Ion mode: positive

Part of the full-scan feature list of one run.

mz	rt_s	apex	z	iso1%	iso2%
144.985	1087	2.5e1	-	-	-
223.911	1087	2.1e1	-	-	-
117.955	1087	2.0e1	-	-	-
527.722	1087	1.4e1	-	-	-
137.977	1087	1.3e1	-	-	-
194.924	1087	1.2e1	-	-	-
117.927	1087	1.0e1	-	-	-
475.762	1088	8.1e0	-	-	-
145.950	1088	2.2e1	-	-	-
408.783	1089	3.4e1	-	-	-
234.947	1089	6.0e1	-	-	-
125.970	1089	1.1e1	-	-	-
110.522	1090	1.0e1	-	-	-
114.067	1090	5.1e0	-	-	-
145.926	1091	2.1e1	-	-	-
100.505	1091	1.5e1	-	-	-
309.841	1092	8.2e0	-	-	-
439.784	1092	7.1e0	-	-	-
129.033	1092	4.1e0	-	-	-
186.961	1092	5.9e1	-	-	-
112.963	1093	2.8e1	-	-	-
385.838	1093	1.8e1	-	-	-
210.919	1093	1.5e1	-	-	-
166.447	1093	5.1e0	-	-	-
262.861	1094	1.4e1	-	-	-
100.509	1094	1.5e1	-	-	-
137.981	1094	7.8e0	-	-	-
135.955	1094	7.4e0	-	-	-
125.967	1095	9.7e0	-	-	-
128.954	1095	8.8e1	-	-	-
310.849	1095	3.2e1	-	-	-
457.743	1095	5.1e0	-	-	-
187.960	1095	4.1e0	-	-	-
121.960	1095	3.0e0	-	-	-
182.983	1096	4.8e1	-	-	-
236.961	1096	1.1e1	-	-	-
126.965	1096	1.7e1	-	-	-
361.794	1097	9.1e0	-	-	-
418.802	1097	3.5e0	-	-	-
193.924	1098	6.1e1	-	-	-
100.932	1098	1.1e1	-	-	-
146.946	1098	8.1e0	-	-	-
117.935	1098	2.1e1	-	-	-
133.930	1098	1.1e1	-	-	-
125.963	1098	1.0e1	-	-	-
117.961	1099	8.3e0	-	-	-
111.969	1099	3.2e1	-	-	-
149.951	1099	2.1e1	-	-	-
131.974	1101	8.7e0	-	-	-
139.965	1102	3.9e1	-	-	-
398.779	1102	9.1e0	-	-	-
157.042	1102	5.1e0	-	-	-
146.938	1103	9.1e0	-	-	-
185.984	1103	6.1e0	-	-	-
147.962	1103	5.4e0	-	-	-
171.161	1103	5.1e0	-	-	-
324.836	1103	3.0e0	-	-	-
140.946	1103	8.1e0	-	-	-
117.943	1104	1.9e1	-	-	-
305.870	1104	1.4e1	-	-	-
105.947	1104	7.1e0	-	-	-
118.945	1104	2.5e1	-	-	-
135.951	1105	2.2e1	-	-	-
365.763	1105	3.0e0	-	-	-
156.967	1106	1.1e1	-	-	-
345.847	1106	4.1e0	-	-	-
118.939	1106	1.9e1	-	-	-
100.509	1106	4.1e0	-	-	-
230.886	1107	3.0e0	-	-	-
500.712	1107	4.8e0	-	-	-
165.441	1107	3.0e0	-	-	-
141.829	1107	2.0e0	-	-	-
336.847	1108	6.1e0	-	-	-
194.920	1108	5.1e0	-	-	-
127.966	1108	5.0e0	-	-	-
261.861	1108	4.1e0	-	-	-
446.767	1108	4.1e0	-	-	-
114.974	1109	2.5e1	-	-	-
142.963	1109	3.0e1	-	-	-
154.992	1110	2.1e1	-	-	-
171.131	1110	3.0e0	-	-	-
126.970	1110	9.8e0	-	-	-
211.923	1110	5.1e0	-	-	-
118.945	1111	3.4e1	-	-	-
135.950	1111	2.4e1	-	-	-
256.877	1111	7.7e0	-	-	-
495.709	1111	2.0e0	-	-	-
238.923	1112	3.4e0	-	-	-
193.928	1113	3.6e1	-	-	-
404.842	1113	5.1e0	-	-	-
147.928	1113	3.0e0	-	-	-
874.516	1113	2.0e0	-	-	-
105.934	1113	2.0e0	-	-	-
258.882	1114	3.2e1	-	-	-
142.965	1114	2.6e1	-	-	-
148.957	1114	3.0e0	-	-	-
159.963	1114	1.8e1	-	-	-
414.753	1115	1.8e1	-	-	-
112.959	1115	1.3e1	-	-	-
148.952	1115	3.0e0	-	-	-
379.856	1115	2.0e0	-	-	-
117.937	1116	3.5e1	-	-	-
143.964	1116	3.4e1	-	-	-
160.965	1116	4.1e0	-	-	-
100.502	1116	3.0e0	-	-	-
453.749	1116	3.0e0	-	-	-
158.963	1117	7.8e1	-	-	-
397.825	1117	2.0e0	-	-	-
116.942	1118	4.4e0	-	-	-
107.952	1118	1.4e1	-	-	-
105.963	1118	7.6e0	-	-	-
139.018	1119	7.1e0	-	-	-
338.849	1119	1.5e1	-	-	-
186.958	1120	3.1e1	-	-	-
253.826	1120	4.1e0	-	-	-
128.952	1120	5.2e1	-	-	-
111.030	1120	9.2e0	-	-	-
160.976	1120	5.1e0	-	-	-
148.926	1120	3.0e0	-	-	-
135.947	1121	2.6e1	-	-	-
408.771	1121	1.1e1	-	-	-
198.906	1121	4.1e0	-	-	-
384.796	1122	2.0e0	-	-	-
163.943	1122	1.4e1	-	-	-
142.435	1122	2.0e0	-	-	-
100.929	1123	9.1e0	-	-	-
140.957	1123	6.1e0	-	-	-
107.954	1124	1.9e1	-	-	-
186.957	1124	2.6e1	-	-	-
131.932	1124	1.1e1	-	-	-
237.883	1124	2.0e0	-	-	-
193.928	1125	2.8e1	-	-	-
116.950	1125	6.1e0	-	-	-
159.971	1126	2.0e1	-	-	-
414.738	1126	1.0e1	-	-	-
105.956	1126	6.1e0	-	-	-
130.969	1126	5.1e1	-	-	-
143.964	1127	3.0e1	-	-	-
108.961	1127	2.0e0	-	-	-
287.868	1127	7.1e0	-	-	-
117.936	1128	3.2e1	-	-	-
255.865	1128	3.0e0	-	-	-
158.966	1128	7.3e1	-	-	-
142.960	1128	2.1e1	-	-	-
131.929	1129	1.0e1	-	-	-
156.974	1129	5.1e0	-	-	-
258.877	1129	2.5e1	-	-	-
163.121	1130	4.1e0	-	-	-
113.965	1130	9.4e1	-	-	-
118.945	1131	4.6e1	-	-	-
130.965	1131	3.6e1	-	-	-
471.822	1131	2.0e0	-	-	-
128.953	1132	4.1e1	-	-	-
101.943	1132	2.0e0	-	-	-
163.942	1133	1.3e1	-	-	-
102.086	1133	4.3e0	-	-	-
258.879	1133	2.1e1	-	-	-
146.935	1134	1.4e1	-	-	-
234.877	1134	4.1e0	-	-	-
415.723	1134	5.1e0	-	-	-
108.918	1134	2.0e0	-	-	-
245.883	1134	2.0e0	-	-	-
143.961	1135	2.9e1	-	-	-
149.030	1135	7.1e0	-	-	-
154.986	1135	1.1e1	-	-	-
179.073	1135	3.0e0	-	-	-
118.943	1136	4.3e1	-	-	-
128.949	1136	3.9e1	-	-	-
146.941	1136	1.7e1	-	-	-
210.918	1136	5.1e0	-	-	-
147.049	1136	5.1e0	-	-	-
281.034	1136	4.1e0	-	-	-
255.828	1138	3.0e0	-	-	-
361.841	1138	2.2e0	-	-	-
135.951	1138	3.7e1	-	-	-
263.856	1140	1.1e1	-	-	-
139.026	1140	1.3e1	-	-	-
131.935	1141	6.1e0	-	-	-
106.986	1141	3.0e0	-	-	-
221.071	1141	2.0e0	-	-	-
159.971	1141	1.7e1	-	-	-
146.938	1142	1.7e1	-	-	-
147.064	1142	4.1e0	-	-	-
118.947	1142	4.5e1	-	-	-
139.964	1142	1.7e1	-	-	-
154.996	1143	5.1e0	-	-	-
415.766	1143	5.1e0	-	-	-
158.965	1144	6.4e1	-	-	-
131.980	1144	3.0e0	-	-	-
102.100	1144	3.0e0	-	-	-
107.954	1145	2.3e1	-	-	-
125.963	1145	3.0e0	-	-	-
193.919	1145	1.1e1	-	-	-
101.962	1146	4.1e0	-	-	-
191.938	1146	3.0e0	-	-	-
159.965	1147	1.6e1	-	-	-
142.967	1147	1.5e1	-	-	-
115.979	1147	7.4e0	-	-	-
113.963	1148	5.5e1	-	-	-
143.961	1148	2.5e1	-	-	-
221.055	1148	7.1e0	-	-	-
157.038	1148	4.9e0	-	-	-
111.959	1151	5.1e0	-	-	-
176.972	1151	4.1e0	-	-	-
133.929	1152	3.0e0	-	-	-
118.944	1153	4.4e1	-	-	-
128.949	1153	3.1e1	-	-	-
130.967	1153	3.2e1	-	-	-
116.944	1154	4.1e0	-	-	-
113.967	1156	5.5e1	-	-	-
139.027	1156	9.1e0	-	-	-
170.897	1156	3.0e0	-	-	-
113.963	1156	5.3e1	-	-	-
135.947	1156	3.4e1	-	-	-
149.945	1158	8.1e0	-	-	-
139.971	1158	1.1e1	-	-	-
101.968	1158	4.1e0	-	-	-
142.954	1159	1.2e1	-	-	-
135.951	1159	3.7e1	-	-	-
142.962	1159	1.6e1	-	-	-
117.935	1160	4.2e1	-	-	-
186.961	1161	2.7e1	-	-	-
101.037	1161	2.0e0	-	-	-
145.935	1162	3.5e1	-	-	-
239.876	1162	2.0e0	-	-	-
124.958	1163	3.0e0	-	-	-
140.960	1163	8.1e0	-	-	-
118.944	1164	3.3e1	-	-	-
147.063	1164	5.1e0	-	-	-
408.773	1165	7.1e0	-	-	-
249.043	1166	2.0e0	-	-	-
135.943	1166	2.9e1	-	-	-
117.939	1167	3.9e1	-	-	-
126.959	1167	4.1e0	-	-	-
128.035	1167	9.1e0	-	-	-
